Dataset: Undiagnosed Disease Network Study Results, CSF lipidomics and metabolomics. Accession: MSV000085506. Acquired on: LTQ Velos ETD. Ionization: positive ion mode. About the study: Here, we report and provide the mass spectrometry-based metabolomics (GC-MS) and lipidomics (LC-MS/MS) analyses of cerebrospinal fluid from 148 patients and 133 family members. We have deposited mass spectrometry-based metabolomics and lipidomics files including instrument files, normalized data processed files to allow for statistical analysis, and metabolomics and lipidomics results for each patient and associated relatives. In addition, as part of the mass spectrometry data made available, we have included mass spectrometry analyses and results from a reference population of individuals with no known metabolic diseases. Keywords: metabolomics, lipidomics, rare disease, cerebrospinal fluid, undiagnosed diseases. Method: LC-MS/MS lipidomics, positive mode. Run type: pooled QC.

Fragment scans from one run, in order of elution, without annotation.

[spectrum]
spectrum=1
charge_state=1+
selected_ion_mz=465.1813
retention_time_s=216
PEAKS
331.1841=4 377.1078=3 387.2032=63 409.1518=84 433.1516=100 433.7628=3
447.2142=3

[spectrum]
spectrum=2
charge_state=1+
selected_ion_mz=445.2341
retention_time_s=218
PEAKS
151.1285=10 209.2175=14 255.0680=14 277.1023=10 313.3517=29 325.1301=20
341.1530=25 357.1562=36 358.8718=10 385.1994=41 387.1879=21 399.3168=17
410.2505=12 413.2645=11 427.3378=100 428.3160=83 429.1305=51 436.7284=25

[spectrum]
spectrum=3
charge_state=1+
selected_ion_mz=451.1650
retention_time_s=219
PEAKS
331.1282=4 387.1845=53 395.0899=100 433.1316=45 451.1591=5

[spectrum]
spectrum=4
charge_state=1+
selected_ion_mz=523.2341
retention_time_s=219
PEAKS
335.1897=5 365.1300=4 375.2291=4 393.1955=5 423.2982=5 435.1219=12
441.2594=4 449.2874=5 461.3030=5 463.2466=34 465.1439=100 477.4228=6
479.2661=9 487.2760=7 491.1739=6 504.3245=5 505.3069=44 506.3009=24

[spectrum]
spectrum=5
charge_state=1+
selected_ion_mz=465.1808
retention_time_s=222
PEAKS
331.1052=4 377.0899=3 387.1773=64 408.2766=3 409.0998=69 433.1298=100
433.7680=3

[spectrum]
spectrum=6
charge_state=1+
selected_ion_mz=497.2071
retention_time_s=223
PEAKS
197.0476=13 301.1703=3 401.1985=44 409.2081=2 419.1910=100 441.1250=6
447.1312=23 465.1521=55 465.8166=2 479.1768=27

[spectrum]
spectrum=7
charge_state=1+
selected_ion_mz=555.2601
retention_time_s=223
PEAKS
141.0683=15 197.0577=73 239.0457=26 245.0941=52 287.9138=16 301.1558=49
325.1621=20 401.2105=100 413.0607=16 419.2214=81 423.0008=74 423.2269=15
447.1710=26 495.1321=33 497.2099=30 499.0301=35 533.7945=16 555.2620=26

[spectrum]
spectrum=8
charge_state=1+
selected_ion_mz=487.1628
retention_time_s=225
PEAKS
184.1613=13 185.1590=18 430.1201=13 431.1422=100 468.3358=10 469.2983=46
470.3202=15

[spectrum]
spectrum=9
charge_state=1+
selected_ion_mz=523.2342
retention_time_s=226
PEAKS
183.1139=3 262.9094=4 323.0231=2 353.4322=3 365.0248=5 393.1848=3
405.2166=3 435.1497=4 449.1298=3 461.4956=2 463.1612=11 465.1837=100
479.8864=4 487.1383=3 505.3702=9 506.1745=7

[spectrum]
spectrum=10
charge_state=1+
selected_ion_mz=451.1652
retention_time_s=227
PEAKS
331.1339=4 377.1071=2 387.1815=52 395.1122=100 433.1484=46

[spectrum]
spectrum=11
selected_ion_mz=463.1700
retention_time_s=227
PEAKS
275.0087=14 351.0401=21 407.1030=100 463.1659=30

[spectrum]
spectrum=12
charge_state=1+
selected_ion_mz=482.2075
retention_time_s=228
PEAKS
386.1892=2 401.3084=2 404.2609=5 409.2582=2 419.2474=5 425.2810=2
450.1178=5 463.2885=2 464.3117=11 465.2033=100

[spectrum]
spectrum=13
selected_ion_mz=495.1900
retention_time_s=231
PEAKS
369.2159=13 439.1166=100 439.8132=2

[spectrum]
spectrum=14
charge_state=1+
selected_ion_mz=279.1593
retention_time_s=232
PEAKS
95.0857=4 109.1017=6 121.1015=5 123.0800=6 135.1175=5 137.0965=10
139.0753=4 149.0236=100 151.1126=4 191.1430=6 219.1387=4 219.1749=5
221.1162=5 233.1539=5 261.1479=8 261.1837=8 261.2234=8 279.1573=52

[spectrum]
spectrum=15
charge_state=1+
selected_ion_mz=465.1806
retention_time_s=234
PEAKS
331.1118=4 377.1155=2 387.1610=64 409.0337=55 433.1097=100 433.7713=2

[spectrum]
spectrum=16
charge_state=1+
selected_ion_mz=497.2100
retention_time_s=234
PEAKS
197.0661=12 301.1328=3 401.2211=43 419.1793=100 440.1582=5 441.1487=10
447.1569=23 465.1548=57 479.1841=26 497.2040=3

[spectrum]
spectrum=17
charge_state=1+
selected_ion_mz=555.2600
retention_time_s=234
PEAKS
119.8324=20 197.0577=57 211.0963=21 216.1207=31 239.0461=43 245.0944=64
282.7770=20 295.1118=21 298.1938=28 301.1563=60 401.2107=100 419.2200=76
423.0013=66 447.1685=26 461.3528=20 497.2036=32 499.0342=29 537.2039=20

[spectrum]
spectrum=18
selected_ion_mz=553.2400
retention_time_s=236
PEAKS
323.1540=2 423.1759=3 465.2310=6 466.1638=5 479.3198=2 493.1475=9
495.1809=100 507.2204=2 521.2607=3 534.3802=3 535.2044=7 544.0527=4

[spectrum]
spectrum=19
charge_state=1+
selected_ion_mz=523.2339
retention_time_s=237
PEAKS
281.0653=4 365.2557=3 435.1132=3 463.2639=21 465.1444=100 479.1391=5
487.4370=3 504.1949=2 505.3791=14 506.2005=9

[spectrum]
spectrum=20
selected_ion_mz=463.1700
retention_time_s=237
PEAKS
275.0086=14 351.0400=22 407.1029=100 463.1672=35

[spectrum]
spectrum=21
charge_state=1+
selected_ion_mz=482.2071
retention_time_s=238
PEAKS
401.2900=3 419.3271=5 425.2068=3 426.2133=2 464.3151=10 465.1904=100

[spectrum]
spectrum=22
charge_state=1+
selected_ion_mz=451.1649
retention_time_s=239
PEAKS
331.1696=4 387.2246=55 395.1214=100 433.1674=45

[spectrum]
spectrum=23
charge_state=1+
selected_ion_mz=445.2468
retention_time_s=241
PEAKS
176.9629=5 209.2394=7 251.1043=5 287.3292=5 313.2580=5 347.2274=7
356.3275=7 371.1915=6 377.3065=4 385.2215=16 387.2110=6 409.3056=5
410.4319=10 426.4145=8 427.3528=46 428.3257=100 429.2105=20 436.3469=13

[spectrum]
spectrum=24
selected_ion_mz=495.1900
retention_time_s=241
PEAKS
195.0179=2 369.1793=11 439.0891=100 495.1853=24

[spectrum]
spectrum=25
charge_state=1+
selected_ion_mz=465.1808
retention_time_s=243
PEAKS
331.1667=4 377.1168=2 387.2365=65 408.3496=2 409.1829=63 433.1763=100
433.7924=4

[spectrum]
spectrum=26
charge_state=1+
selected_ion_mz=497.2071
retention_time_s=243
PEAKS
197.0350=13 301.1783=3 401.2385=44 419.2306=100 440.1663=3 441.1286=7
447.1449=21 465.1721=53 465.8311=2 479.1869=27

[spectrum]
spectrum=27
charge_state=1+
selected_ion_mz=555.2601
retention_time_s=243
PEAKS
100.9254=12 146.0993=11 163.0157=23 197.0582=37 209.1776=11 239.0475=55
245.0935=22 254.1309=12 301.1578=24 337.0206=17 401.2105=48 419.2219=44
423.0023=100 496.1956=11 497.1971=15 499.0341=59 501.0802=11 525.0920=22

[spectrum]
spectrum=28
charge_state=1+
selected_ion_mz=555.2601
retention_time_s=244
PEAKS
495.2526=2 496.4120=5 497.2549=100 499.0324=14

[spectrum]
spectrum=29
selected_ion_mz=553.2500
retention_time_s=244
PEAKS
465.2276=7 466.2743=4 493.2782=6 495.1374=100 521.2806=2 534.3820=3
535.2007=6

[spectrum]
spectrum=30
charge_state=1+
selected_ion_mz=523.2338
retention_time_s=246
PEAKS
405.3323=2 463.2361=3 465.1805=100 504.3818=2 505.3604=6 506.3248=10

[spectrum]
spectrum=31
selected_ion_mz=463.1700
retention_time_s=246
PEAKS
275.0086=13 351.0400=22 407.1028=100 463.1658=29

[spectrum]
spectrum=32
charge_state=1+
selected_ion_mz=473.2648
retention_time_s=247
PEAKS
227.1475=8 253.1263=9 255.1163=8 267.0373=12 341.1282=8 385.1715=18
409.1443=47 410.2642=15 413.0379=46 415.2141=17 417.1196=9 425.2783=74
433.0098=8 437.4703=10 454.3603=13 455.2099=54 456.1977=20 467.3567=100

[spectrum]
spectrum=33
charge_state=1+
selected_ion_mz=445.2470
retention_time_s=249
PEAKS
101.0298=20 191.1676=20 197.0584=54 200.0230=22 281.3402=21 297.1409=24
313.2857=45 338.2188=60 357.1322=27 360.1196=24 369.2567=36 387.3532=22
389.1097=24 409.1854=31 410.1844=39 427.2529=76 428.3670=57 429.0561=100

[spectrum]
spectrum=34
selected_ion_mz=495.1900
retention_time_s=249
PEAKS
195.0311=2 369.1776=12 439.0958=100

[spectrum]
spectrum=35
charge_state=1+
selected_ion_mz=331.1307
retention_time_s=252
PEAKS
83.0965=9 101.0645=5 175.0108=67 181.0229=7 227.0513=8 231.0580=41
275.0788=100 301.1492=3 313.1828=6

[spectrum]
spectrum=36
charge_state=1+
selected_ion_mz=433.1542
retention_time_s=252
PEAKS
146.9928=2 321.0092=19 347.0588=4 377.0408=100 387.1514=3 388.1798=4
396.2644=2

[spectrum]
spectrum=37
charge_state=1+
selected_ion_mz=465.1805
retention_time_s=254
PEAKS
331.1229=4 377.0655=3 387.1687=65 408.1123=2 409.0809=75 433.1046=100
433.7736=2

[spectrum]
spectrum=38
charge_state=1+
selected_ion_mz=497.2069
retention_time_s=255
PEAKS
197.0583=13 301.1409=2 401.2242=41 419.2356=100 440.2039=2 441.1656=6
447.1584=21 465.1792=54 479.2215=25

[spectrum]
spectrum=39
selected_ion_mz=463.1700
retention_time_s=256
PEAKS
275.0087=12 351.0401=22 407.1030=100 463.1659=26

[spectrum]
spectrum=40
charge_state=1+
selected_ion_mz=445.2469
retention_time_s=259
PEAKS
197.1083=16 225.2160=19 237.1161=17 239.0867=30 240.1405=14 243.2652=17
281.1792=22 333.1505=28 368.1445=14 369.0272=20 382.4449=20 387.1349=14
399.3023=52 401.0223=15 427.2428=100 428.3099=41 429.1715=96 436.9774=52

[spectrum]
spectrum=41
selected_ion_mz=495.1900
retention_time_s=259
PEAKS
195.0013=2 369.1726=12 439.1177=100 439.9582=3

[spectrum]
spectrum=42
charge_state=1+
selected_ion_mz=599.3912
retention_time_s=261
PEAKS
159.0164=5 166.1416=5 184.1494=21 202.1589=3 216.0995=73 242.2013=3
298.1855=100 302.1512=32 345.3053=2 385.2561=67 386.2231=2 416.1762=42
424.3478=4 467.3047=72 468.2410=4 499.2783=18 538.4109=6 581.4059=3

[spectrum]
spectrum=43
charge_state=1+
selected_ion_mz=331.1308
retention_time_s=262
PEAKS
83.0595=11 101.0461=4 174.9897=71 181.0569=7 227.0289=10 231.0231=44
275.0263=100 313.1545=3

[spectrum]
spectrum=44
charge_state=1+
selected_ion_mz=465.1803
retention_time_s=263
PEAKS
331.1474=4 377.0876=2 387.1856=65 408.3449=4 409.0916=36 433.1300=100
433.7621=2

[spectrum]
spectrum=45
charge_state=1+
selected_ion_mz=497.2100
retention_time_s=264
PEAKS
197.0960=14 301.1694=2 371.2429=2 401.2378=45 419.2630=100 439.1265=2
440.1695=8 441.1700=16 447.1882=23 465.2100=60 479.2536=27

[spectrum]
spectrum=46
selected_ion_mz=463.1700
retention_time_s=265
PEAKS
275.0085=9 351.0399=18 407.1027=100 463.1656=26

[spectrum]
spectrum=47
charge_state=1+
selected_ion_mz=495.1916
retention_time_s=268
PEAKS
195.0463=2 369.1823=11 439.1161=100

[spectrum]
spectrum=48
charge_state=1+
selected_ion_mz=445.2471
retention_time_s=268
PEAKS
161.2110=19 193.0723=17 267.3110=19 269.1881=18 287.2326=15 292.9250=21
311.2384=18 343.0750=21 347.1854=16 357.1128=25 385.2153=34 387.3486=90
401.1113=29 409.1977=15 413.1590=16 427.4864=74 428.4242=100 429.3039=67

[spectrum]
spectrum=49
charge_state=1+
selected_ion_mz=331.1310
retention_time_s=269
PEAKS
83.0709=10 101.0681=4 175.0322=69 180.9880=7 227.0042=9 231.0305=42
275.0378=100 313.1695=3

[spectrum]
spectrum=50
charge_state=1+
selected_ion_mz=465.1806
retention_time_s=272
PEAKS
331.1350=4 377.0853=2 387.2238=65 409.1257=46 433.1740=100 465.1820=2

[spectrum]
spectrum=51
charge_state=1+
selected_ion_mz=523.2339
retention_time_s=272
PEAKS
219.0875=2 367.1801=2 387.3727=2 449.4529=2 461.0210=2 463.2927=11
465.1782=100 466.1995=4 468.0979=2 470.3886=2 477.1422=2 481.4591=3
495.7771=3 504.5020=3 505.3275=8 516.9053=5

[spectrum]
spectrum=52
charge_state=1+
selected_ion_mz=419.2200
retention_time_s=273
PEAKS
189.0316=31 245.0943=100 301.1571=15

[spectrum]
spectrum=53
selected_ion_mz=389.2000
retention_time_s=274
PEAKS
176.0202=2 233.0831=2 277.0731=3 331.1293=2 332.1345=29 333.1364=100
389.1998=33

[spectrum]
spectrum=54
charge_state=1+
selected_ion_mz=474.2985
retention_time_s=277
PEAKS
156.9142=4 255.3066=4 330.3046=3 341.9587=3 387.2066=100 388.4152=4
397.2161=5 411.3120=3 414.9805=7 418.0977=4 421.1910=5 426.1987=4
429.4070=3 439.2171=14 442.3099=3 455.4749=4 456.4070=21 457.2445=41

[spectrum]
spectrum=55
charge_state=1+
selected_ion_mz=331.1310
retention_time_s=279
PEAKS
83.0748=12 101.0656=7 175.0341=68 181.0226=6 227.1241=9 231.0623=41
275.0639=100 313.1346=3

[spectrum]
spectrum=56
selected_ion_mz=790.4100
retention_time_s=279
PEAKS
233.1341=6 291.2294=7 349.2343=7 371.2072=6 404.2667=7 541.1959=7
646.4485=6 648.4984=7 660.3387=8 705.4051=6 715.5027=9 730.5070=15
748.6979=6 755.5566=8 760.8083=5 764.1207=5 772.6813=31 773.6929=100

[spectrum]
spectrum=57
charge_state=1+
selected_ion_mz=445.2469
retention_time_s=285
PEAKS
180.9301=33 191.2371=27 257.2062=30 267.0326=19 333.2408=36 345.0716=15
383.1214=18 385.2621=66 387.2579=33 389.0884=31 401.0386=34 402.1831=30
404.7824=17 409.3800=43 410.3203=18 427.2617=100 428.0232=64 429.0851=74

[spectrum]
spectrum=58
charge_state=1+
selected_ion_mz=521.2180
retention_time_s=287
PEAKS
219.1754=11 303.2290=45 347.1418=10 387.3246=10 391.2235=13 433.3238=14
445.3612=12 447.3107=16 459.3221=18 461.1484=61 463.1616=63 464.2289=22
465.3052=33 475.3935=11 485.1281=24 503.1747=100 504.3196=45 515.3831=26

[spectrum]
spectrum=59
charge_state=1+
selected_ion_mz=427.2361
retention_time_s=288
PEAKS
123.1145=14 181.1412=15 185.1404=39 203.1052=16 269.0888=37 281.1880=12
287.1226=12 295.1844=18 297.1259=25 309.1299=16 315.3457=100 339.2685=14
353.3562=14 367.2039=44 369.3316=16 391.3285=13 409.2790=91 410.3029=60

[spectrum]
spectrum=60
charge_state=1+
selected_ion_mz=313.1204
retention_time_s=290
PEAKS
83.0809=59 175.0326=23 183.2259=2 225.2612=3 227.0710=7 231.1042=4
253.2386=3 257.0990=100 267.0523=3 277.1652=2 295.1093=10

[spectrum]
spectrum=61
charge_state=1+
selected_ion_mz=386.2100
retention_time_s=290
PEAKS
167.0019=3 256.2227=3 287.2773=2 312.3011=3 326.1290=2 327.1292=2
328.0804=9 329.2896=3 331.3369=7 340.3130=2 341.1147=3 342.7354=2
345.1932=3 350.1632=2 351.1736=14 368.3145=19 369.1647=100 369.8894=5

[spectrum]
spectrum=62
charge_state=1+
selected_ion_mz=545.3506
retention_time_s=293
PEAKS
311.2390=12 341.1322=14 355.1620=16 387.2114=13 413.2462=11 415.2421=23
471.3021=12 485.1219=64 486.1027=10 487.2622=41 488.2860=12 489.1433=33
501.0471=32 503.2160=39 510.3548=25 513.2570=18 527.1789=100 528.2012=49

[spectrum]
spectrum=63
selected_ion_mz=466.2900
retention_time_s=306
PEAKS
104.1072=49 184.0739=100 258.1108=3 283.2275=3 393.0873=2 448.2835=14
466.2940=42

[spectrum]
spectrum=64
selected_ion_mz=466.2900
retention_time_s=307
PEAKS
104.0696=15 184.0540=28 448.2897=100 449.1595=16

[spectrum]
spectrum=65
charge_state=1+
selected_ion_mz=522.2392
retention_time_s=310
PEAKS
277.8093=4 299.6757=7 303.2196=3 343.8388=6 347.3372=4 434.2622=3
449.2827=8 462.1668=7 463.1620=5 464.2328=5 475.8608=4 476.4651=3
478.2039=3 486.2428=3 503.4235=4 504.3794=22 505.4023=14 513.9590=100

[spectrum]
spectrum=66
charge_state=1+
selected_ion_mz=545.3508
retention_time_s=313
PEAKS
237.1720=3 245.2301=3 278.2913=7 287.2393=3 299.8658=10 322.8718=4
343.9382=4 366.0429=5 405.3470=3 424.2421=3 466.3878=5 471.0993=3
474.4034=3 485.4690=13 527.5315=14 528.3715=6 536.2872=100 536.9993=65

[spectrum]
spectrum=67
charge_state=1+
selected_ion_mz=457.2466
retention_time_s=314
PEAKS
136.9883=9 156.1288=91 157.1953=13 325.1723=20 369.1952=13 383.1590=13
390.0160=10 397.0450=53 398.2951=9 399.2646=26 401.1511=14 411.2404=10
413.0138=21 421.2153=14 425.1242=11 438.3599=13 439.2257=100 440.2433=17

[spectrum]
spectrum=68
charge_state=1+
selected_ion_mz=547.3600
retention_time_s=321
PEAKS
247.1174=7 325.1959=5 417.1721=7 421.0608=8 433.2905=7 457.2740=6
484.9655=6 487.2097=58 488.2484=13 489.2213=13 503.1185=13 511.2265=5
515.3038=7 528.4371=7 529.4016=100 530.3908=75 538.1333=6 538.9030=7

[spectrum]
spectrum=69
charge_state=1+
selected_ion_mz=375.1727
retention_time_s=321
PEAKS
263.0474=48 319.1100=100 375.1731=59

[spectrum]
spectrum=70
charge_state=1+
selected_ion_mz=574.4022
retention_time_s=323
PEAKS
277.9301=6 299.9870=6 321.9065=13 344.2934=10 444.2223=5 486.2994=6
497.3462=5 507.4803=6 513.9908=18 515.1414=10 516.3628=8 527.5975=12
539.1793=29 555.4974=6 556.3415=24 557.2758=76 565.2697=100 566.0237=55

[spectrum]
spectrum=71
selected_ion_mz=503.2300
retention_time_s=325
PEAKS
165.0317=1 217.0994=20 297.1261=1 315.1367=1 353.1885=8 371.1995=2
391.1078=1 446.1587=1 447.1709=27 503.2332=100

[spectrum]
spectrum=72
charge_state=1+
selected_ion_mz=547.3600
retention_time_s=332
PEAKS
357.3026=5 387.2336=7 397.8661=7 417.1001=6 459.2433=5 471.3987=4
473.2342=13 486.7582=11 487.3654=54 488.3554=17 489.3870=7 491.2686=7
501.5411=7 503.3850=8 528.5068=12 529.4688=94 530.3774=100 538.1866=17

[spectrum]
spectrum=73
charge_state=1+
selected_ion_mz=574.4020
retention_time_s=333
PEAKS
401.0570=15 416.1921=11 441.2656=11 486.4019=12 487.3090=29 488.3021=20
497.3734=12 511.3005=19 515.4414=12 516.2018=13 524.8458=19 529.0303=24
530.1759=11 538.4329=18 539.3688=44 556.3756=95 557.3638=100 565.7702=14

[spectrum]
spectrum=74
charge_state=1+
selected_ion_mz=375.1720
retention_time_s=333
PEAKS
263.0475=49 319.1102=100 375.1733=60
